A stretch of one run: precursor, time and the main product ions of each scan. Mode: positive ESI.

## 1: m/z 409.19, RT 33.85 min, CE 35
-----
145.94:3;
188.09:34;
205.00:100
-----

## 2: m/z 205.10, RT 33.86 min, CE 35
-----
188.18:5;
188.99:100
-----

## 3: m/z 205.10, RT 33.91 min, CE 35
-----
187.95:100
-----

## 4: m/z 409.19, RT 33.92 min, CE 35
-----
145.98:3;
187.99:34;
204.96:100
-----

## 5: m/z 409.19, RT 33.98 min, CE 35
-----
145.91:5;
188.03:32;
189.02:21;
204.98:100;
205.98:80;
391.32:3;
392.17:26;
409.36:5
-----

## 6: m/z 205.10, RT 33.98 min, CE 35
-----
188.95:100
-----

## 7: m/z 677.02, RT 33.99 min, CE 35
-----
204.89:17;
311.15:49;
339.98:19;
398.19:22;
473.00:31;
476.23:19;
513.88:44;
518.44:15;
559.44:15;
589.01:24;
596.39:22;
603.60:25;
605.36:21;
616.26:46;
631.38:18;
632.24:32;
642.35:23;
649.23:16;
659.14:83;
660.35:53;
661.36:37;
677.13:100
-----

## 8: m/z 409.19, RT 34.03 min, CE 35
-----
146.02:5;
147.01:3;
187.99:38;
189.03:29;
205.00:100;
206.07:90;
391.54:2;
392.17:12;
393.22:4
-----

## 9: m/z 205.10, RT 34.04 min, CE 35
-----
188.04:4;
188.98:100
-----

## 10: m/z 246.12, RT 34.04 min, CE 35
-----
83.84:20;
114.08:5;
155.93:57;
170.87:7;
174.07:12;
180.03:3;
182.06:3;
186.06:8;
187.16:3;
198.17:10;
199.33:5;
199.99:42;
202.07:10;
211.00:4;
216.05:6;
218.07:18;
219.11:8;
219.99:4;
222.64:5;
224.54:8;
228.03:100;
237.08:29
-----

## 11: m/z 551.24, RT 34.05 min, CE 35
-----
161.84:4;
170.13:2;
187.91:4;
205.02:6;
243.29:3;
244.22:3;
261.12:84;
291.04:100;
322.10:16;
329.04:3;
346.14:3;
347.02:14;
421.19:4;
422.18:4;
477.35:3;
489.19:3;
504.84:2;
506.14:2;
532.21:45;
533.23:16;
534.12:5;
551.43:9
-----

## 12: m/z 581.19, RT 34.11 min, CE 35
-----
291.00:100;
562.20:2;
563.24:6
-----

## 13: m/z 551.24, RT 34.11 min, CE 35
-----
205.07:2;
244.08:2;
261.18:76;
291.08:100;
346.05:3;
347.09:7;
420.49:3;
421.47:4;
422.20:3;
532.24:10;
533.11:7
-----

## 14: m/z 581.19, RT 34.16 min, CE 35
-----
274.12:2;
291.00:100
-----

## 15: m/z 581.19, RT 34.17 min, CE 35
-----
274.12:5;
291.03:100;
292.02:5;
348.29:2;
377.21:2;
468.31:3;
547.21:5;
562.83:4;
564.02:4
-----

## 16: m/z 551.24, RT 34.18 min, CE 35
-----
161.90:4;
197.95:2;
205.08:3;
244.13:2;
261.09:79;
291.00:100;
345.50:2;
346.86:9;
420.07:2;
422.27:3;
532.25:8;
533.28:6
-----

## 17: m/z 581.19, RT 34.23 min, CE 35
-----
291.03:100
-----

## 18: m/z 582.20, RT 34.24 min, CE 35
-----
291.02:100
-----

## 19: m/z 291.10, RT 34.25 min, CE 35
-----
124.00:5;
144.90:5;
145.98:5;
146.96:30;
161.95:19;
163.08:17;
163.96:100;
169.96:68;
171.01:15;
171.97:14;
236.03:4;
247.04:5;
275.03:10;
276.11:7
-----

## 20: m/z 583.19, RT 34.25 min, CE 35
-----
164.01:2;
169.71:4;
204.98:7;
216.05:2;
245.12:5;
274.90:5;
276.25:6;
289.96:3;
291.14:100;
292.19:21;
293.11:92;
313.17:2;
354.76:4;
397.30:5;
493.10:4;
501.54:3;
503.07:3
-----

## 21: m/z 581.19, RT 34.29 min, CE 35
-----
291.05:100
-----

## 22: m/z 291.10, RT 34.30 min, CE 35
-----
117.89:2;
123.98:6;
144.89:5;
145.98:5;
146.95:29;
161.96:15;
163.14:15;
163.95:100;
170.02:69;
170.95:6;
172.04:15;
236.04:5;
247.17:3;
275.07:11;
276.02:8
-----

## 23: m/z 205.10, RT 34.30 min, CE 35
-----
187.98:100
-----

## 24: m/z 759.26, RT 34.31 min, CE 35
-----
291.02:100
-----

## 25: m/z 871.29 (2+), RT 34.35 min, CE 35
-----
277.17:42;
422.41:100;
429.35:34;
528.34:27;
539.60:9;
636.44:15;
690.74:56;
719.92:30;
738.45:19;
773.40:13;
835.59:28;
853.35:100;
924.64:8;
1091.42:37
-----

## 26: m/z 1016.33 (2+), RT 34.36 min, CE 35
-----
886.81:100;
956.17:19
-----

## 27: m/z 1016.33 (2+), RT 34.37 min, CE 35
-----
812.03:40;
886.98:66;
998.13:100
-----

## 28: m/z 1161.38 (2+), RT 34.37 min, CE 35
-----
572.12:28;
769.96:20;
896.67:11;
900.34:15;
1143.01:100;
1431.35:52;
1674.73:11
-----

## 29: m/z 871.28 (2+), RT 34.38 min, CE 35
-----
422.29:37;
423.38:4;
582.34:3;
636.51:41;
657.12:12;
708.90:9;
729.04:13;
742.23:14;
853.30:10;
1001.23:16;
1014.78:9;
1109.26:100
-----

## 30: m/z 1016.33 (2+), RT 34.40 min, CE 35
-----
359.13:23;
710.13:10;
800.31:14;
812.05:22;
813.37:46;
886.96:42;
888.36:100;
926.07:12;
999.35:56;
1048.45:35
-----

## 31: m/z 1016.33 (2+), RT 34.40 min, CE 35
-----
574.48:25;
673.09:28;
812.30:50;
886.94:100;
887.57:40;
941.00:81
-----

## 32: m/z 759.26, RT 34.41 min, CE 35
-----
291.11:100
-----

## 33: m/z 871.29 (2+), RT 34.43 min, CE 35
-----
422.20:36;
422.82:16;
460.54:29;
468.03:22;
618.58:22;
637.41:100;
705.50:26;
742.29:70
-----

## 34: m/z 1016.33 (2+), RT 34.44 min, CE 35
-----
367.05:5;
532.27:13;
564.13:4;
597.79:3;
599.06:3;
759.17:6;
800.15:5;
801.25:15;
812.40:21;
813.30:6;
887.13:100;
888.29:15;
941.14:4;
942.30:4;
998.03:8;
998.94:5
-----

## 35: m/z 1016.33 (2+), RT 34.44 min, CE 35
-----
613.94:8;
653.13:6;
661.07:4;
767.33:12;
799.84:8;
800.49:8;
812.46:5;
817.77:5;
853.32:7;
854.58:5;
886.84:100;
887.46:58;
923.18:8;
953.09:7;
971.08:19;
997.19:11;
998.88:2;
1259.63:10
-----

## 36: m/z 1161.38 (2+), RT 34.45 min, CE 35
-----
779.22:13;
1344.31:100
-----

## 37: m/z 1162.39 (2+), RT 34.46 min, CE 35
-----
1014.73:7;
1053.78:24;
1096.46:100;
1119.61:8;
1274.91:35;
1424.77:4;
1425.76:4;
1427.55:10;
1616.99:4;
1805.59:7
-----

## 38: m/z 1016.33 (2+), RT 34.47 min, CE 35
-----
409.19:3;
443.16:7;
689.25:16;
744.30:18;
812.17:7;
813.23:25;
843.44:10;
879.72:11;
887.06:23;
888.08:100;
926.75:4;
941.93:9;
958.03:10;
971.84:14;
998.50:3;
999.39:9;
1083.21:27;
1512.39:35
-----

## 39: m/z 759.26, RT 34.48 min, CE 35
-----
291.03:100;
724.90:2
-----

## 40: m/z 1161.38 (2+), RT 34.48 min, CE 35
-----
608.30:20;
707.39:18;
937.15:49;
1113.76:100;
1139.39:33;
1142.87:47;
1144.51:7;
1269.58:31
-----

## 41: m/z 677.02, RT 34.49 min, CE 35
-----
206.12:21;
291.08:14;
309.94:79;
322.40:18;
409.16:50;
426.38:37;
473.29:25;
530.21:21;
541.51:100;
586.09:24;
590.59:48;
601.79:18;
613.17:44;
623.76:88;
658.14:96;
668.17:22
-----

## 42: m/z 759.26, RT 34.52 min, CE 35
-----
291.03:100;
292.04:12
-----

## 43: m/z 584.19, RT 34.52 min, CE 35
-----
213.17:13;
285.47:6;
291.15:47;
292.12:57;
293.20:63;
294.10:100;
324.27:16;
327.17:7;
353.18:6;
371.23:11;
413.13:9;
422.15:12;
434.39:9;
456.43:15;
468.53:18;
493.25:10;
495.42:6;
521.20:10;
525.67:23;
527.79:8;
542.46:42;
551.67:12
-----

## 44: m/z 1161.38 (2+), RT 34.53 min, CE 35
-----
675.89:9;
933.47:18;
1071.89:5;
1096.88:40;
1114.61:95;
1124.56:60;
1173.41:25;
1265.47:10;
1315.01:100;
1564.31:23
-----

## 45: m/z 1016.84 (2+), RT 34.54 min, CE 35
-----
480.12:3;
538.33:4;
590.01:6;
639.14:5;
690.12:2;
740.29:10;
758.10:5;
794.86:9;
800.92:9;
812.92:42;
869.34:3;
887.00:15;
888.12:100;
942.22:23;
992.16:19;
996.17:45;
998.31:5;
999.21:4;
1000.46:4
-----

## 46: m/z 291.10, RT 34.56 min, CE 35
-----
121.93:4;
144.91:31;
161.92:100;
169.94:65;
234.04:2;
245.10:3;
273.04:8;
274.06:5
-----

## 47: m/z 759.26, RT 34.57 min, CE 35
-----
273.27:2;
291.06:100;
292.05:15;
747.85:3
-----

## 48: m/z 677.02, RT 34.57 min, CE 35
-----
190.01:38;
228.05:14;
291.10:14;
307.19:18;
388.26:15;
400.62:18;
404.73:95;
422.11:39;
440.22:23;
449.41:65;
480.27:35;
504.69:100;
515.30:17;
547.47:51;
548.39:39;
602.14:20;
613.63:21;
621.04:46;
644.50:81;
646.63:28;
658.39:67;
659.18:70
-----

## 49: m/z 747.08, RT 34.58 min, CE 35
-----
358.44:84;
403.94:10;
472.69:10;
547.40:11;
578.36:14;
600.05:27;
617.27:18;
618.27:29;
632.38:25;
656.25:38;
706.46:10;
724.52:100;
727.25:36;
728.71:43;
729.37:12
-----

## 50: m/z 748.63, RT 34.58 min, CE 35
-----
232.00:3;
272.10:4;
286.06:27;
291.10:9;
343.02:32;
392.44:4;
440.25:18;
449.37:2;
458.07:100;
505.14:4;
567.88:4;
572.20:4;
619.45:3;
633.97:8;
651.05:3;
663.88:2;
695.38:6;
706.16:3;
714.08:8;
730.45:10;
737.08:12;
739.42:4
-----

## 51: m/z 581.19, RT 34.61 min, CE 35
-----
291.01:100
-----

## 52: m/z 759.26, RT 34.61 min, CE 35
-----
291.06:100;
292.12:24;
445.37:2;
463.51:5;
630.40:3;
708.15:2;
738.96:3;
750.86:3
-----

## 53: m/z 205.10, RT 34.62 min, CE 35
-----
187.95:100
-----

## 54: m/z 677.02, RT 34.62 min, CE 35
-----
206.24:25;
263.11:15;
291.12:32;
299.05:13;
316.21:18;
380.05:40;
407.56:18;
423.39:79;
438.95:25;
446.07:18;
463.52:14;
464.19:41;
478.51:15;
500.02:26;
502.19:25;
510.84:20;
515.39:15;
548.40:33;
554.29:49;
627.93:100;
633.53:18;
658.26:20
-----

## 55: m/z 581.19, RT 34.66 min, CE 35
-----
291.06:100;
544.10:2;
562.44:8;
563.20:3
-----

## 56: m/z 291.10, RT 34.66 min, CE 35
-----
123.96:4;
144.85:4;
145.86:3;
146.89:44;
161.95:14;
162.99:12;
163.93:100;
169.93:52;
170.97:11;
172.01:9;
236.03:3;
247.14:3;
275.04:7;
276.04:7
-----

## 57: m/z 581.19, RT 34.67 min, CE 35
-----
170.36:10;
188.11:5;
274.29:8;
291.07:100;
292.02:81;
300.84:5;
367.00:10;
405.31:5;
413.06:5;
435.16:5;
449.24:11;
452.02:9;
453.19:41;
472.24:6;
474.36:5;
492.13:22;
493.03:8;
506.40:5;
537.30:5;
549.63:17;
564.22:27;
567.36:7
-----

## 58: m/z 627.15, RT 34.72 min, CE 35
-----
303.13:28;
465.02:100
-----

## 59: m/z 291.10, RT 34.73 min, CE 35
-----
104.87:3;
144.89:2;
146.89:87;
161.92:5;
163.92:100;
170.02:17;
171.95:3;
275.03:4;
276.04:7
-----

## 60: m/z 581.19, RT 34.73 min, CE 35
-----
204.99:3;
215.15:4;
229.12:3;
291.00:100;
314.18:5;
400.05:3;
416.30:4;
418.79:4;
429.12:3;
433.30:3;
452.18:5;
466.38:3;
481.15:3;
483.23:3;
535.18:4;
543.17:14;
545.14:3;
557.42:4;
562.51:5;
563.23:9;
564.35:4;
565.49:5
-----

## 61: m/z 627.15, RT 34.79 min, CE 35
-----
303.05:27;
465.03:100
-----

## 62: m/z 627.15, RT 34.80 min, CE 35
-----
303.10:18;
304.14:20;
465.18:37;
466.06:100
-----

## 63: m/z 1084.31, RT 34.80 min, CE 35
-----
1010.03:11;
1031.15:8;
1040.94:15;
1041.78:10;
1044.34:10;
1048.85:15;
1049.63:10;
1052.04:24;
1053.01:15;
1055.31:9;
1058.79:12;
1059.74:12;
1060.54:11;
1061.63:17;
1062.67:42;
1063.72:12;
1065.36:91;
1067.86:100;
1068.70:14;
1069.75:19;
1070.76:16;
1071.58:9
-----

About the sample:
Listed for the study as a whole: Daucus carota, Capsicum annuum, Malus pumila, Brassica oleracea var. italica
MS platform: LTQ-FT (Thermo Fisher Scientific)
Sample: isolate: KDRI2022_SE62_KP012; tissue: peeled bulb; organism: Allium cepa
Study: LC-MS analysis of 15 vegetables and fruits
